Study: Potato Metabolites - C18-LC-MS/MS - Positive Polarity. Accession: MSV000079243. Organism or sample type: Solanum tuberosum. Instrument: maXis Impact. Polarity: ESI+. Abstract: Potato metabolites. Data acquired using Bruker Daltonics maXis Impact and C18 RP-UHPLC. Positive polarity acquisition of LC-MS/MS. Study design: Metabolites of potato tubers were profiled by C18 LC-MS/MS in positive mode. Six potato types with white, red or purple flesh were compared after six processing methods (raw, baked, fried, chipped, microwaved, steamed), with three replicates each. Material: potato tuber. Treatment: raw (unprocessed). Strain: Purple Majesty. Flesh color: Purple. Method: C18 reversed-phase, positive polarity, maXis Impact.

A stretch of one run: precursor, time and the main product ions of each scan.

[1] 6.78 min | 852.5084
46.995;4
86.102;3
116.072;6
116.100;4
117.077;4
120.079;8
147.046;4
182.078;3
185.087;3
187.146;4
193.095;3
217.142;3
226.086;4
228.190;3
246.068;4
263.141;6
272.156;5
313.094;4
316.997;3
334.167;3
335.204;3
400.149;3
452.903;3
489.901;3
504.617;3
537.519;4
541.842;3
556.093;3
591.031;3
600.587;3
642.196;4
663.200;5
837.350;3
846.772;5
850.524;6
852.510;100

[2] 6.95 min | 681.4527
130.999;5
146.973;4
155.043;5
173.984;5
174.123;4
175.119;5
183.166;5
197.090;5
199.109;5
211.116;5
213.103;5
216.047;5
217.076;6
226.146;5
243.017;6
291.213;7
313.872;5
345.962;5
350.217;5
351.213;44
352.139;4
352.223;18
353.228;45
354.238;7
355.258;6
369.211;6
387.206;7
476.032;5
477.997;6
486.141;7
559.031;5
621.128;5
622.031;100
623.033;14
645.253;5
646.359;4

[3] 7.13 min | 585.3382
79.051;8
91.053;14
110.977;11
115.961;7
121.071;9
123.118;38
124.119;7
132.083;8
135.031;7
159.061;11
163.080;12
174.034;8
202.105;48
203.112;8
205.002;8
216.122;22
255.158;11
274.333;7
277.984;8
290.176;8
303.910;8
324.213;24
325.224;21
346.939;11
348.222;8
352.046;11
356.023;9
371.217;100
372.213;10
409.159;8
435.230;7
494.007;7
538.349;11
558.011;20
558.999;10
585.337;49

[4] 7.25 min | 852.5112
61.082;5
153.096;5
175.111;5
196.955;6
202.971;6
207.097;5
219.130;5
223.023;6
233.085;7
328.171;6
331.132;5
351.181;5
359.118;8
378.143;5
380.098;7
419.187;5
422.941;5
433.271;5
434.140;5
445.192;5
476.935;8
491.888;6
504.126;5
505.023;5
506.092;6
515.493;8
555.258;7
592.787;5
611.041;6
621.267;7
628.838;5
636.003;6
644.008;6
680.833;6
728.445;6
852.506;100

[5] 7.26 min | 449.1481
83.049;14
110.072;11
121.082;10
128.025;8
147.115;8
148.120;7
159.075;9
163.013;19
167.016;7
170.054;9
175.015;17
177.026;9
179.019;7
181.027;10
227.048;11
239.043;7
242.983;9
258.002;7
259.131;7
261.005;10
261.096;7
262.902;10
270.958;8
271.099;7
289.208;8
291.047;7
299.940;7
322.890;9
337.022;100
338.026;17
341.149;8
342.250;8
343.382;8
355.035;14
393.082;62
394.084;17

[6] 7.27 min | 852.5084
116.072;8
120.075;6
126.059;7
129.111;10
130.105;7
232.099;6
263.160;7
293.102;6
294.114;6
317.060;9
323.198;6
333.197;8
339.194;7
357.379;6
360.245;6
397.024;6
404.996;7
467.129;7
475.984;8
480.019;9
508.492;9
530.841;6
537.426;6
569.835;6
581.331;6
583.851;6
628.110;7
650.167;6
652.460;6
653.207;6
681.118;6
691.552;6
700.070;6
836.854;7
850.477;11
852.509;100

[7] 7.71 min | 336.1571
99.105;10
107.084;6
109.085;9
119.969;11
123.115;12
124.112;65
125.117;7
130.943;7
130.998;6
136.052;100
136.089;10
136.930;6
137.061;7
138.051;23
140.140;7
143.054;9
156.980;6
162.059;5
170.997;8
182.943;7
184.890;6
197.972;7
199.991;6
202.999;6
219.127;6
223.996;7
242.138;5
249.159;7
254.086;6
254.901;8
257.246;6
287.122;6
295.190;6
295.244;6
296.140;6

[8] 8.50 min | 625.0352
125.993;1
269.935;2
289.947;1
290.926;2
291.936;1
329.955;1
331.953;2
349.967;1
373.963;1
393.970;7
395.967;1
413.975;4
414.968;2
415.969;3
416.963;1
455.985;4
475.994;4
476.997;2
477.989;6
478.989;2
540.006;16
541.008;5
558.016;6
559.018;2
622.028;100
623.032;39

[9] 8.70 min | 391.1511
109.129;8
119.086;10
121.099;9
131.981;10
145.006;9
149.024;27
155.068;8
166.995;9
178.931;13
184.978;16
213.065;9
218.924;12
224.022;10
225.997;9
234.968;9
252.918;7
259.836;10
261.987;9
265.899;14
266.993;10
267.978;8
271.095;10
280.057;8
280.976;10
288.988;12
297.106;8
302.940;8
311.956;9
315.866;8
316.230;8
320.131;10
325.343;8
329.003;10
329.257;8
389.200;9
391.153;100

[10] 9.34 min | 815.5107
147.087;16
149.012;7
167.109;9
195.106;8
209.073;7
215.017;13
250.901;8
295.316;6
310.202;6
329.986;6
330.242;6
345.896;5
353.843;9
373.068;8
399.092;6
402.052;6
433.917;6
481.890;6
536.010;4
540.205;8
547.976;6
554.706;6
558.041;7
588.911;6
614.733;6
622.006;4
623.053;6
627.254;6
711.040;6
722.953;4
729.390;6
741.983;5
745.122;6
794.608;6
807.919;7
815.511;100

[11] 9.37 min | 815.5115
151.134;5
169.062;6
175.087;4
184.071;5
195.098;4
196.127;4
209.128;6
289.248;6
292.246;6
301.002;4
310.197;3
335.244;5
344.068;5
365.111;6
379.993;4
382.949;3
389.144;4
435.878;4
478.778;4
479.092;5
523.378;5
523.938;3
527.457;5
573.001;4
596.332;4
622.025;3
624.011;4
624.910;6
666.867;5
682.729;3
700.081;4
717.928;5
719.884;4
722.966;8
729.927;5
815.516;100

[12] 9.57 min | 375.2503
100.965;10
111.040;7
115.965;7
125.059;8
131.009;10
142.019;6
174.980;7
176.992;6
185.087;6
186.874;6
192.987;6
202.108;8
203.938;6
214.100;6
219.006;6
220.129;6
242.851;13
244.922;6
247.880;7
249.112;5
284.916;6
296.965;6
322.923;6
324.254;6
329.257;7
337.019;6
375.249;100

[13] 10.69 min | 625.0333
125.992;1
186.966;1
245.936;1
247.929;2
265.943;1
287.947;1
289.942;2
290.928;2
309.951;2
329.955;2
331.953;3
332.952;1
349.959;1
351.960;2
371.972;1
393.969;5
413.974;3
414.959;2
415.970;4
416.964;1
455.987;5
456.989;1
457.981;2
475.992;5
477.988;6
478.992;2
540.006;17
541.008;4
542.008;1
558.014;5
559.021;1
622.029;100
622.184;2
623.031;42

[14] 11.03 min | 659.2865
138.049;6
194.989;6
207.220;6
238.965;8
299.176;8
321.231;6
362.812;7
442.006;6
461.858;6
487.286;6
504.742;7
504.943;6
582.246;7
639.295;12
659.288;100

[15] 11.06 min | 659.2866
138.052;1
152.074;1
158.995;1
176.057;1
206.934;1
213.876;1
228.154;1
280.996;1
286.893;1
335.149;1
337.036;2
338.030;1
339.024;1
391.163;1
393.097;1
394.086;1
395.094;1
415.329;1
469.108;1
471.126;1
510.090;1
525.188;1
526.190;1
527.180;2
528.181;1
581.249;2
582.233;2
583.250;4
584.239;1
584.293;1
637.303;3
638.316;1
639.309;2
640.319;1
641.310;1
659.287;100

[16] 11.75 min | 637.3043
147.118;7
173.093;6
189.164;6
197.002;6
197.136;6
213.062;6
215.167;7
223.978;7
231.078;7
239.045;9
241.041;7
254.979;6
268.819;6
269.138;6
271.196;7
279.096;6
287.145;6
295.113;6
296.161;6
298.863;8
300.898;6
311.050;6
319.850;7
349.102;8
371.165;7
384.920;9
393.086;13
431.138;6
433.287;9
449.150;23
450.160;9
451.140;8
554.055;6
581.237;20
582.236;11
637.302;100

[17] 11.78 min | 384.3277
104.051;7
111.120;14
114.952;8
131.024;6
132.042;8
145.051;8
178.960;6
194.975;7
195.951;8
200.078;8
251.222;8
252.071;10
264.242;9
285.050;6
292.997;8
299.141;6
306.905;8
326.312;7
346.347;8
382.340;16
384.328;100

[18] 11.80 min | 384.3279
91.019;8
94.074;10
131.043;6
147.108;7
151.044;8
151.146;7
158.992;8
159.027;11
193.883;7
195.973;6
205.862;6
215.084;6
223.996;7
233.911;9
238.074;7
253.022;7
256.229;6
299.021;12
308.855;6
310.160;6
326.315;6
327.261;6
340.301;6
367.295;7
382.329;5
384.328;100

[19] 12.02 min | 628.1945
149.041;6
150.047;8
167.052;8
168.059;10
207.032;18
208.037;7
223.064;61
224.063;18
225.043;34
226.045;6
227.036;7
239.093;9
266.998;27
268.005;11
269.006;8
281.051;28
285.007;44
286.009;16
287.010;10
297.080;18
299.061;26
300.062;15
301.056;8
340.033;7
341.017;17
342.016;8
355.070;100
356.069;38
357.071;33
358.076;8
359.029;17
361.042;9
371.100;17
373.094;9
429.083;12
430.090;8

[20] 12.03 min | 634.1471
142.084;14
147.067;13
148.065;11
167.052;11
171.036;14
197.133;11
223.062;35
224.070;20
225.038;13
227.044;12
268.001;11
268.992;13
269.997;11
281.067;11
283.064;12
284.041;12
285.005;16
288.015;23
301.060;26
344.994;11
355.063;17
356.066;25
357.077;23
358.076;30
359.072;11
362.032;12
375.106;13
376.065;17
377.103;14
381.180;15
437.041;18
447.116;13
631.468;16
631.738;26
632.466;17
634.148;100

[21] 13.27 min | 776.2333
147.066;9
149.045;15
167.053;10
209.027;8
215.154;7
223.063;36
224.071;8
225.045;17
239.090;16
266.999;18
281.050;41
282.055;16
283.042;10
285.008;29
297.082;26
298.082;7
299.061;51
300.064;14
341.020;21
342.013;10
343.023;9
355.069;100
355.135;8
356.070;27
357.062;43
359.029;30
360.036;15
361.026;16
371.096;43
372.093;10
373.084;7
415.033;15
429.088;21
430.092;22
431.083;10
445.121;15
